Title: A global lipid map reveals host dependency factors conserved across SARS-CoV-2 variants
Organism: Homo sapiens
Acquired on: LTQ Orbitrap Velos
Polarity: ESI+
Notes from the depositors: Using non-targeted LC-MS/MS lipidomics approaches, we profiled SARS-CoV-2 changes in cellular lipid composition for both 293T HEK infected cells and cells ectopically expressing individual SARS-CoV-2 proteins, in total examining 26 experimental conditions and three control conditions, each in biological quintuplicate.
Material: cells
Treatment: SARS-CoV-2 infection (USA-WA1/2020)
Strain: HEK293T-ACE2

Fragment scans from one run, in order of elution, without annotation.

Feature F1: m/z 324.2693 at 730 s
x=306.088; i=999 / x=307.235; i=621 / x=242.235; i=262 / x=186.145; i=262 / x=254.193; i=224
x=166.099; i=219 / x=200.068; i=212 / x=281.970; i=203 / x=213.223; i=173 / x=283.699; i=158
x=317.822; i=148 / x=265.210; i=144 / x=241.297; i=141 / x=113.059; i=135

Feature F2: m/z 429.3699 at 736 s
x=411.375; i=999 / x=271.300; i=414 / x=393.361; i=374 / x=341.169; i=360 / x=412.368; i=239
x=342.157; i=226 / x=143.177; i=222 / x=379.439; i=206 / x=369.277; i=190 / x=359.349; i=140
x=299.255; i=138 / x=395.484; i=137 / x=309.386; i=124 / x=387.417; i=117

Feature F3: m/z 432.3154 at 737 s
x=415.279; i=999 / x=131.982; i=975 / x=283.314; i=896 / x=414.383; i=338 / x=158.081; i=236
x=401.408; i=181 / x=397.335; i=161 / x=320.013; i=145 / x=374.030; i=130 / x=336.316; i=127
x=400.241; i=90 / x=266.228; i=89 / x=297.332; i=85 / x=302.295; i=84

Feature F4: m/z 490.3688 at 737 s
x=323.302; i=999 / x=473.568; i=430 / x=472.508; i=411 / x=391.262; i=273 / x=448.420; i=223
x=403.346; i=198 / x=434.422; i=117 / x=455.344; i=109 / x=301.101; i=105 / x=256.166; i=94
x=328.255; i=91 / x=355.028; i=89 / x=370.337; i=84 / x=116.024; i=81

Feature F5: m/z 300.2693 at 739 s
x=300.270; i=999 / x=300.147; i=232 / x=299.258; i=163 / x=300.177; i=70 / x=300.244; i=16
x=300.087; i=12 / x=299.316; i=11 / x=299.168; i=9 / x=300.212; i=6

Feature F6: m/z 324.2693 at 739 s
x=324.270; i=999 / x=323.258; i=147 / x=324.327; i=64 / x=324.179; i=34 / x=324.097; i=13

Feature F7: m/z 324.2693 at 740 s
x=306.243; i=999 / x=307.249; i=559 / x=212.171; i=408 / x=261.265; i=335 / x=289.209; i=273
x=186.128; i=220 / x=296.135; i=205 / x=278.263; i=202 / x=239.228; i=198 / x=230.247; i=157
x=277.260; i=152 / x=312.970; i=151 / x=160.139; i=141 / x=282.209; i=124

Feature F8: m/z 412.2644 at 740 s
x=336.292; i=999 / x=394.175; i=309 / x=395.304; i=209 / x=327.235; i=191 / x=313.238; i=180
x=330.282; i=157 / x=308.275; i=135 / x=380.452; i=134 / x=331.198; i=122 / x=215.222; i=81
x=168.061; i=80 / x=274.258; i=78 / x=334.346; i=76 / x=370.121; i=71

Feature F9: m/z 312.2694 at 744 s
x=312.270; i=999 / x=311.258; i=113 / x=312.178; i=58 / x=312.326; i=19 / x=312.364; i=17
x=312.239; i=14 / x=312.090; i=13 / x=311.316; i=8 / x=311.295; i=7 / x=312.225; i=6
x=312.210; i=6

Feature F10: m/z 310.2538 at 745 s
x=310.254; i=999 / x=310.308; i=209 / x=309.242; i=48 / x=310.163; i=47 / x=310.070; i=16
x=310.225; i=10 / x=310.186; i=8 / x=309.328; i=8

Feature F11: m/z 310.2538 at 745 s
x=293.202; i=999 / x=292.135; i=380 / x=275.173; i=330 / x=268.238; i=219 / x=137.090; i=158
x=265.268; i=157 / x=212.213; i=126 / x=114.080; i=113 / x=254.274; i=112 / x=178.131; i=109
x=239.159; i=98 / x=149.115; i=90 / x=226.153; i=80 / x=264.165; i=70

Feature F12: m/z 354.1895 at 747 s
x=228.025; i=999 / x=336.309; i=617 / x=103.043; i=594 / x=337.191; i=518 / x=312.286; i=310
x=229.105; i=255 / x=319.306; i=236 / x=226.285; i=202 / x=272.261; i=200 / x=295.220; i=191
x=296.113; i=187 / x=318.031; i=177 / x=236.968; i=137 / x=190.882; i=137

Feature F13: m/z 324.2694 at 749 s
x=324.270; i=999 / x=323.257; i=147 / x=324.178; i=40 / x=324.326; i=29 / x=324.097; i=9
x=323.305; i=6

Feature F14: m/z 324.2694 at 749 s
x=306.275; i=999 / x=307.163; i=707 / x=241.993; i=281 / x=193.092; i=254 / x=265.166; i=252
x=239.180; i=237 / x=250.093; i=226 / x=289.321; i=163 / x=263.960; i=151 / x=128.050; i=142
x=266.271; i=129 / x=82.002; i=109 / x=207.158; i=109 / x=314.893; i=108

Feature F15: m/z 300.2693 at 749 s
x=300.270; i=999 / x=299.315; i=248 / x=300.146; i=215 / x=299.258; i=134 / x=300.176; i=67
x=300.320; i=28 / x=300.246; i=24 / x=300.094; i=12 / x=299.170; i=10

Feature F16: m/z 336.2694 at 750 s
x=336.270; i=999 / x=335.258; i=249 / x=336.323; i=131 / x=335.342; i=57 / x=336.176; i=43
x=336.089; i=11

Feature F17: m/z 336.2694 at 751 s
x=319.268; i=999 / x=318.313; i=416 / x=301.044; i=269 / x=302.040; i=149 / x=266.224; i=102
x=308.345; i=99 / x=280.318; i=98 / x=293.246; i=83 / x=319.875; i=82 / x=224.209; i=79
x=223.137; i=77 / x=242.118; i=71 / x=108.955; i=67 / x=237.210; i=62

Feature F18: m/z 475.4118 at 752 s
x=458.324; i=999 / x=308.249; i=425 / x=457.440; i=181 / x=377.407; i=43 / x=466.368; i=35
x=309.335; i=33 / x=415.368; i=32 / x=323.215; i=29 / x=339.316; i=29 / x=417.427; i=28
x=414.428; i=28 / x=371.335; i=27 / x=306.346; i=21

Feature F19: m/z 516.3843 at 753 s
x=498.412; i=999 / x=349.280; i=412 / x=499.242; i=316 / x=473.352; i=305 / x=351.429; i=254
x=386.238; i=232 / x=350.340; i=203 / x=429.377; i=200 / x=401.329; i=181 / x=397.305; i=166
x=402.374; i=159 / x=481.391; i=156 / x=480.695; i=144 / x=433.260; i=140

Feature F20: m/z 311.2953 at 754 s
x=311.295; i=999 / x=310.254; i=302 / x=311.259; i=99 / x=310.306; i=39 / x=311.349; i=14
x=311.168; i=10 / x=311.090; i=7 / x=311.227; i=7

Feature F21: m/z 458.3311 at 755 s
x=131.946; i=999 / x=414.333; i=263 / x=309.332; i=223 / x=441.265; i=216 / x=310.251; i=140
x=394.296; i=116 / x=440.024; i=92 / x=158.080; i=67 / x=291.171; i=60 / x=292.202; i=52
x=354.362; i=40 / x=424.313; i=38 / x=398.460; i=36 / x=360.378; i=36

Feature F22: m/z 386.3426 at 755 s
x=259.246; i=999 / x=261.220; i=881 / x=304.305; i=819 / x=368.338; i=689 / x=367.305; i=623
x=123.123; i=600 / x=95.107; i=548 / x=149.097; i=484 / x=135.111; i=454 / x=131.010; i=401
x=369.166; i=359 / x=151.146; i=338 / x=177.212; i=333 / x=163.135; i=319

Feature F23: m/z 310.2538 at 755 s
x=310.254; i=999 / x=310.309; i=241 / x=310.163; i=55 / x=309.242; i=53 / x=310.225; i=18
x=310.068; i=13 / x=310.201; i=9 / x=309.329; i=8

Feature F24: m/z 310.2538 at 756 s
x=293.309; i=999 / x=275.244; i=628 / x=292.313; i=567 / x=254.120; i=360 / x=265.210; i=310
x=212.264; i=282 / x=228.246; i=249 / x=226.251; i=220 / x=264.254; i=175 / x=252.203; i=165
x=274.223; i=153 / x=174.208; i=153 / x=129.080; i=129 / x=251.146; i=114

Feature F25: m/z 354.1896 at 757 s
x=88.046; i=999 / x=228.031; i=488 / x=336.309; i=226 / x=335.337; i=102 / x=272.148; i=74
x=296.120; i=67 / x=103.120; i=61 / x=137.118; i=54 / x=309.315; i=53 / x=267.210; i=43
x=284.198; i=39 / x=112.047; i=36 / x=175.158; i=35 / x=271.241; i=33

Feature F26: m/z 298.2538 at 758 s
x=298.254; i=999 / x=281.246; i=7

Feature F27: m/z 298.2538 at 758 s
x=281.183; i=999 / x=280.282; i=366 / x=263.321; i=272 / x=238.134; i=151 / x=239.157; i=146
x=245.159; i=80 / x=253.279; i=72 / x=256.226; i=69 / x=211.193; i=60 / x=137.056; i=54
x=270.186; i=40 / x=221.266; i=39 / x=175.142; i=38 / x=157.178; i=36

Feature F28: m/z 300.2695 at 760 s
x=300.270; i=999 / x=300.144; i=232 / x=299.258; i=114 / x=300.175; i=72 / x=300.312; i=14
x=300.331; i=12 / x=300.089; i=11 / x=300.297; i=10 / x=299.309; i=9 / x=299.167; i=9

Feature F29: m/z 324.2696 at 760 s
x=324.270; i=999 / x=324.322; i=132 / x=323.257; i=120 / x=324.178; i=34 / x=323.352; i=15
x=324.099; i=6 / x=323.166; i=5

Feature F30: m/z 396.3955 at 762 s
x=283.113; i=999 / x=373.903; i=748 / x=103.020; i=688 / x=199.806; i=679 / x=292.929; i=673
x=253.946; i=659 / x=103.926; i=646 / x=247.042; i=637 / x=320.780; i=637 / x=249.266; i=634
x=117.070; i=623 / x=139.951; i=596

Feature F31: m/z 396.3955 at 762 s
x=336.372; i=999 / x=379.462; i=863 / x=364.000; i=811 / x=258.284; i=758 / x=369.331; i=721
x=300.224; i=588 / x=327.265; i=558 / x=326.258; i=518 / x=376.411; i=497 / x=295.184; i=494
x=227.161; i=487 / x=313.278; i=455 / x=186.081; i=443 / x=194.213; i=420

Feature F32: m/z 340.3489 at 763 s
x=258.277; i=999 / x=238.241; i=124

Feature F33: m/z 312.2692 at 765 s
x=312.270; i=999 / x=312.362; i=251 / x=312.325; i=248 / x=311.256; i=78 / x=312.180; i=33
x=311.294; i=28 / x=312.085; i=7

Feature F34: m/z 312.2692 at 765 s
x=295.259; i=999 / x=294.113; i=761 / x=277.216; i=323 / x=298.270; i=263 / x=188.149; i=213
x=270.766; i=205 / x=280.309; i=200 / x=249.241; i=174 / x=216.075; i=163 / x=212.080; i=134
x=261.261; i=124 / x=242.263; i=117 / x=153.181; i=116 / x=135.180; i=116

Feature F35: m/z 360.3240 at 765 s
x=360.324; i=999 / x=91.054; i=6

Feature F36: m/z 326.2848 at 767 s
x=326.286; i=999 / x=326.379; i=504 / x=325.274; i=322 / x=326.192; i=93 / x=326.345; i=35
x=326.114; i=12 / x=326.255; i=10 / x=325.332; i=9

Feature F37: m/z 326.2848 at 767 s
x=309.298; i=999 / x=308.328; i=811 / x=291.242; i=348 / x=290.256; i=311 / x=183.109; i=289
x=225.084; i=277 / x=170.129; i=273 / x=267.197; i=262 / x=264.205; i=231 / x=294.205; i=228
x=199.163; i=181 / x=197.183; i=177 / x=187.197; i=173 / x=149.093; i=149

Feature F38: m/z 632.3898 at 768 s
x=235.045; i=999 / x=224.999; i=474 / x=130.990; i=239 / x=301.140; i=160 / x=184.002; i=109
x=339.113; i=100 / x=537.228; i=93 / x=147.054; i=86 / x=613.587; i=60 / x=614.423; i=51
x=509.275; i=49 / x=454.479; i=49 / x=209.000; i=43 / x=335.290; i=43

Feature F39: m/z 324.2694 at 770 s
x=324.270; i=999 / x=323.257; i=103 / x=324.326; i=46 / x=324.179; i=31 / x=324.298; i=11
x=324.087; i=6 / x=324.361; i=5

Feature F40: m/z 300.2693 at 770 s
x=300.270; i=999 / x=300.147; i=234 / x=299.257; i=89 / x=300.177; i=73 / x=300.238; i=26
x=300.094; i=15 / x=299.167; i=11 / x=300.321; i=8 / x=300.206; i=8

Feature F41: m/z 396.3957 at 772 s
x=158.118; i=999 / x=283.113; i=38 / x=311.298; i=29

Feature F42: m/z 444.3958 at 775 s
x=426.391; i=999 / x=383.848; i=561 / x=278.319; i=469 / x=427.418; i=331 / x=416.462; i=294
x=425.314; i=269 / x=386.374; i=267 / x=277.221; i=243 / x=325.305; i=174 / x=374.258; i=165
x=331.179; i=153 / x=412.276; i=152 / x=403.099; i=130 / x=361.305; i=123

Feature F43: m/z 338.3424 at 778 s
x=338.343; i=999 / x=256.265; i=264

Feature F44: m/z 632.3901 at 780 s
x=235.112; i=999 / x=131.010; i=680 / x=225.094; i=513 / x=405.258; i=231 / x=301.106; i=231
x=329.214; i=189 / x=251.091; i=128 / x=537.380; i=116 / x=147.033; i=94 / x=197.151; i=86
x=208.975; i=85 / x=207.136; i=66 / x=509.301; i=60 / x=199.128; i=57

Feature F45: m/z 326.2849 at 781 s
x=326.286; i=999 / x=326.380; i=373 / x=325.274; i=293 / x=326.192; i=82 / x=326.345; i=14
x=326.257; i=13 / x=326.105; i=10 / x=326.228; i=6

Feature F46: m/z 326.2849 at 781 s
x=308.207; i=999 / x=309.280; i=401 / x=307.337; i=290 / x=291.278; i=242 / x=97.047; i=182
x=280.289; i=135 / x=281.198; i=127 / x=284.163; i=119 / x=267.311; i=118 / x=298.337; i=103
x=252.210; i=102 / x=186.134; i=98 / x=265.892; i=98 / x=109.902; i=95

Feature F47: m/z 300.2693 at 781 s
x=300.270; i=999 / x=300.145; i=301 / x=299.257; i=103 / x=300.175; i=80 / x=300.296; i=18
x=299.169; i=13 / x=300.086; i=12 / x=300.330; i=10 / x=300.312; i=8

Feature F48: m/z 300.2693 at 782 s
x=283.152; i=999 / x=282.243; i=563 / x=226.232; i=117 / x=241.002; i=89 / x=206.142; i=78
x=254.179; i=78 / x=223.221; i=75 / x=292.926; i=58 / x=199.159; i=53 / x=222.088; i=44
x=118.872; i=42 / x=240.005; i=42 / x=218.959; i=41 / x=268.287; i=38

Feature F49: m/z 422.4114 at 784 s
x=90.908; i=999 / x=298.712; i=670 / x=133.026; i=666 / x=249.189; i=657 / x=282.339; i=647
x=123.098; i=645 / x=110.052; i=641 / x=320.922; i=637 / x=144.870; i=617 / x=294.258; i=616
x=98.875; i=571 / x=111.007; i=518

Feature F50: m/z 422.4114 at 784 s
x=404.413; i=999 / x=405.445; i=767 / x=413.072; i=300 / x=292.220; i=299 / x=318.349; i=254
x=227.198; i=215 / x=365.209; i=186 / x=302.055; i=170 / x=403.795; i=158 / x=386.384; i=137
x=393.315; i=134 / x=376.309; i=131 / x=219.218; i=130 / x=363.805; i=123

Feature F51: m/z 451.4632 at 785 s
x=433.353; i=999 / x=284.159; i=513 / x=434.159; i=287 / x=393.336; i=280 / x=381.244; i=156
x=369.206; i=154 / x=413.318; i=107 / x=283.207; i=106 / x=407.303; i=100 / x=263.131; i=97
x=132.970; i=97 / x=131.041; i=95 / x=368.266; i=93 / x=327.323; i=91

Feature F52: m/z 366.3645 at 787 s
x=283.295; i=999 / x=248.281; i=362 / x=282.331; i=313 / x=266.290; i=263 / x=309.344; i=157
x=295.302; i=136 / x=267.259; i=123 / x=225.238; i=119 / x=247.277; i=119 / x=281.331; i=115
x=253.276; i=106 / x=211.197; i=105 / x=197.170; i=103 / x=196.187; i=98

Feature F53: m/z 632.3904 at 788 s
x=235.117; i=999 / x=131.017; i=758 / x=225.110; i=460 / x=329.189; i=265 / x=405.274; i=211
x=301.138; i=186 / x=537.367; i=133 / x=251.156; i=115 / x=197.069; i=109 / x=209.166; i=100
x=572.462; i=91 / x=207.084; i=86 / x=147.041; i=74 / x=509.421; i=67

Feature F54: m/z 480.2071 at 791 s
x=295.199; i=999 / x=313.200; i=810 / x=407.375; i=197 / x=167.971; i=110 / x=279.167; i=102
x=463.423; i=90 / x=277.239; i=85 / x=462.382; i=80 / x=267.282; i=74 / x=261.276; i=72
x=163.126; i=71 / x=420.349; i=70 / x=445.315; i=62 / x=263.290; i=53

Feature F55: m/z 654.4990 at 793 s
x=184.074; i=999 / x=185.078; i=305 / x=186.079; i=156

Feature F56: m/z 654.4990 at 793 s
x=184.031; i=999 / x=185.013; i=304 / x=186.037; i=128

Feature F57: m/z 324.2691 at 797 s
x=306.255; i=999 / x=268.268; i=388 / x=307.269; i=330 / x=212.201; i=221 / x=288.213; i=196
x=263.758; i=183 / x=211.232; i=173 / x=173.969; i=151 / x=239.292; i=140 / x=266.138; i=139
x=282.123; i=124 / x=262.272; i=119 / x=159.012; i=119 / x=157.135; i=113

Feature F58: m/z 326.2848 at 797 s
x=326.286; i=999 / x=326.379; i=260 / x=325.273; i=231 / x=326.192; i=70 / x=326.342; i=18
x=326.318; i=10 / x=326.100; i=8

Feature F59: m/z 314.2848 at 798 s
x=314.285; i=999 / x=313.273; i=200 / x=314.192; i=119 / x=313.331; i=26 / x=314.101; i=12
x=314.340; i=9 / x=314.159; i=7 / x=313.366; i=5

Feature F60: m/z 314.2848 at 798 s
x=296.200; i=999 / x=297.234; i=388 / x=269.188; i=342 / x=240.271; i=263 / x=255.186; i=194
x=235.036; i=167 / x=273.013; i=149 / x=307.107; i=134 / x=96.071; i=133 / x=170.170; i=130
x=258.259; i=127 / x=271.139; i=123 / x=156.008; i=121 / x=173.209; i=116

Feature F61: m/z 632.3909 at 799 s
x=130.998; i=999 / x=251.109; i=553 / x=235.111; i=396 / x=405.230; i=351 / x=329.173; i=351
x=225.056; i=254 / x=209.098; i=184 / x=301.138; i=120 / x=537.439; i=110 / x=207.058; i=104
x=197.076; i=93 / x=199.024; i=85 / x=509.355; i=74 / x=613.752; i=66

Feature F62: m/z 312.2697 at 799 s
x=312.270; i=999 / x=312.328; i=215 / x=311.297; i=124 / x=312.295; i=62 / x=311.259; i=53
x=312.180; i=43 / x=312.363; i=25 / x=312.084; i=12 / x=312.216; i=6

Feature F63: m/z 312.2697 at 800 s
x=294.179; i=999 / x=295.309; i=742 / x=269.969; i=346 / x=277.028; i=233 / x=266.169; i=147
x=224.223; i=133 / x=125.112; i=118 / x=98.091; i=114 / x=248.313; i=108 / x=267.292; i=100
x=111.114; i=98 / x=252.273; i=79 / x=173.926; i=79 / x=121.058; i=78

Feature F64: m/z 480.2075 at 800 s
x=295.109; i=999 / x=313.264; i=911 / x=407.445; i=300 / x=167.944; i=196 / x=354.098; i=164
x=462.449; i=138 / x=279.273; i=131 / x=263.213; i=130 / x=267.248; i=128 / x=353.080; i=120
x=419.964; i=104 / x=277.185; i=92 / x=461.654; i=84 / x=243.250; i=72

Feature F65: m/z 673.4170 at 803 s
x=495.452; i=999 / x=365.263; i=484 / x=655.807; i=395 / x=579.325; i=297 / x=614.635; i=272
x=559.131; i=260 / x=506.325; i=187 / x=615.378; i=182 / x=371.268; i=173 / x=507.453; i=161
x=656.589; i=156 / x=184.060; i=155 / x=628.679; i=144 / x=483.421; i=137

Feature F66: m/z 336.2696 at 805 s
x=336.270; i=999 / x=335.258; i=153 / x=335.343; i=37 / x=336.178; i=26 / x=336.330; i=21
x=336.084; i=11

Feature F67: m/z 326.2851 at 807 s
x=326.285; i=999 / x=326.379; i=227 / x=325.273; i=194 / x=326.192; i=65 / x=326.229; i=12
x=326.255; i=12 / x=326.106; i=8

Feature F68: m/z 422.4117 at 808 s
x=404.312; i=999 / x=405.291; i=990 / x=381.365; i=256 / x=365.101; i=240 / x=296.183; i=199
x=255.274; i=193 / x=270.324; i=190 / x=318.290; i=187 / x=230.190; i=179 / x=232.292; i=168
x=217.159; i=165 / x=364.240; i=154 / x=105.080; i=147 / x=366.341; i=143

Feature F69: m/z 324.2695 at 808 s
x=307.183; i=999 / x=306.294; i=997 / x=200.119; i=730 / x=240.285; i=393 / x=278.250; i=379
x=282.172; i=338 / x=265.272; i=320 / x=226.177; i=265 / x=230.796; i=236 / x=264.100; i=233
x=277.268; i=198 / x=267.226; i=166 / x=227.193; i=161 / x=239.221; i=158

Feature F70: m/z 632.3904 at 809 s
x=235.102; i=999 / x=131.014; i=649 / x=251.110; i=310 / x=509.320; i=242 / x=405.209; i=214
x=301.141; i=179 / x=329.212; i=168 / x=225.092; i=139 / x=197.046; i=136 / x=311.199; i=97
x=207.080; i=82 / x=209.049; i=79 / x=613.657; i=76 / x=614.509; i=72

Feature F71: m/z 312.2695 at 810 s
x=294.248; i=999 / x=295.263; i=834 / x=267.282; i=246 / x=97.040; i=244 / x=151.145; i=211
x=253.263; i=180 / x=242.206; i=168 / x=276.263; i=160 / x=247.235; i=140 / x=277.104; i=132
x=194.078; i=121 / x=250.722; i=103 / x=259.189; i=102 / x=171.146; i=95

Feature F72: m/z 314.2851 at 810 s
x=314.285; i=999 / x=313.273; i=171 / x=314.192; i=108 / x=313.330; i=13 / x=314.340; i=12
x=314.101; i=9 / x=314.159; i=9

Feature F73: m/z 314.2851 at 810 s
x=296.087; i=999 / x=297.182; i=556 / x=258.178; i=176 / x=205.791; i=164 / x=272.159; i=156
x=269.158; i=156 / x=166.122; i=124 / x=279.288; i=116 / x=142.092; i=95 / x=286.073; i=90
x=306.998; i=83 / x=268.219; i=76 / x=210.003; i=75 / x=261.253; i=72

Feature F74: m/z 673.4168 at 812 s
x=495.450; i=999 / x=656.509; i=186 / x=655.732; i=99 / x=184.045; i=82 / x=367.444; i=59
x=365.396; i=58 / x=654.679; i=53 / x=615.474; i=49 / x=636.446; i=39 / x=597.295; i=38
x=459.384; i=32 / x=645.478; i=32 / x=559.586; i=32 / x=336.386; i=31

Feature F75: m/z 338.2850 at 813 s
x=338.285; i=999 / x=256.264; i=48

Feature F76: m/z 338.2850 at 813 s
x=256.260; i=999 / x=321.385; i=365 / x=303.378; i=154 / x=320.259; i=101 / x=128.166; i=43
x=279.999; i=41 / x=282.146; i=40 / x=278.260; i=34 / x=219.252; i=30 / x=292.252; i=28
x=165.134; i=25 / x=293.267; i=24 / x=240.256; i=22

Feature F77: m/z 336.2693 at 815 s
x=336.270; i=999 / x=335.258; i=153 / x=335.343; i=114 / x=336.176; i=32 / x=336.347; i=30
x=336.084; i=8

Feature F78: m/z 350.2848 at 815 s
x=350.285; i=999 / x=171.121; i=101 / x=218.158; i=18 / x=143.089; i=7 / x=135.084; i=6
x=133.105; i=6

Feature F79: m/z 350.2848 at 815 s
x=171.092; i=999 / x=218.085; i=911 / x=332.091; i=77 / x=115.093; i=48 / x=144.153; i=43
x=169.998; i=33 / x=143.062; i=33 / x=308.228; i=22 / x=225.180; i=20

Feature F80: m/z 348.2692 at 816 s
x=292.132; i=999 / x=331.173; i=766 / x=306.163; i=427 / x=224.266; i=374 / x=330.194; i=333
x=278.250; i=298 / x=252.057; i=293 / x=238.237; i=265 / x=110.080; i=228 / x=291.125; i=203
x=288.173; i=181 / x=247.250; i=172 / x=320.197; i=135 / x=236.198; i=122

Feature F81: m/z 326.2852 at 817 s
x=326.286; i=999 / x=326.379; i=206 / x=325.274; i=161 / x=326.192; i=49 / x=325.327; i=13

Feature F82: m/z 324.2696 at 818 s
x=324.270; i=999 / x=324.321; i=101 / x=323.258; i=96 / x=324.177; i=43 / x=323.305; i=12
x=324.092; i=8 / x=324.362; i=7

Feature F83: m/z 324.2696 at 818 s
x=307.344; i=999 / x=253.296; i=406 / x=250.291; i=340 / x=226.209; i=255 / x=212.261; i=231
x=282.264; i=188 / x=186.180; i=174 / x=288.751; i=172 / x=137.162; i=168 / x=131.132; i=164
x=200.217; i=156 / x=268.112; i=149 / x=230.083; i=144 / x=314.314; i=142

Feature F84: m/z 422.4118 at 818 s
x=178.129; i=999 / x=316.235; i=987 / x=420.201; i=929 / x=97.885; i=878 / x=322.957; i=868
x=382.098; i=862 / x=262.302; i=780

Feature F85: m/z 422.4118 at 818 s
x=404.290; i=999 / x=405.347; i=787 / x=312.260; i=237 / x=380.321; i=182 / x=390.396; i=179
x=387.395; i=142 / x=298.219; i=123 / x=349.103; i=119 / x=359.419; i=119 / x=168.110; i=112
x=344.369; i=112 / x=275.799; i=103 / x=255.132; i=88 / x=294.971; i=75

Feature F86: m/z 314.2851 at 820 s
x=313.331; i=999 / x=314.286; i=514 / x=314.334; i=134 / x=313.274; i=89 / x=314.193; i=45
x=314.099; i=8 / x=313.385; i=7

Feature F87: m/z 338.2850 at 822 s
x=338.285; i=999 / x=256.265; i=39

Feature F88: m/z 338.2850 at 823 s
x=256.202; i=999 / x=321.331; i=641 / x=320.257; i=297 / x=303.106; i=193 / x=279.029; i=71
x=282.250; i=59 / x=319.367; i=52 / x=280.053; i=47 / x=212.034; i=41 / x=268.291; i=40
x=156.062; i=35 / x=181.215; i=33 / x=263.271; i=33 / x=267.142; i=29

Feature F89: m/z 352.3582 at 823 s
x=352.359; i=999 / x=270.280; i=80

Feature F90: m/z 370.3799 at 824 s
x=312.320; i=999 / x=158.965; i=876 / x=192.941; i=640 / x=192.893; i=558 / x=196.834; i=557
x=282.933; i=531 / x=223.102; i=521 / x=218.810; i=483 / x=126.918; i=464

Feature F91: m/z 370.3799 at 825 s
x=352.231; i=999 / x=288.284; i=919 / x=353.313; i=777 / x=310.262; i=517 / x=314.177; i=481
x=328.274; i=479 / x=240.123; i=333 / x=258.174; i=323 / x=325.198; i=315 / x=351.253; i=298
x=315.261; i=266 / x=261.181; i=253 / x=226.995; i=252 / x=324.344; i=221
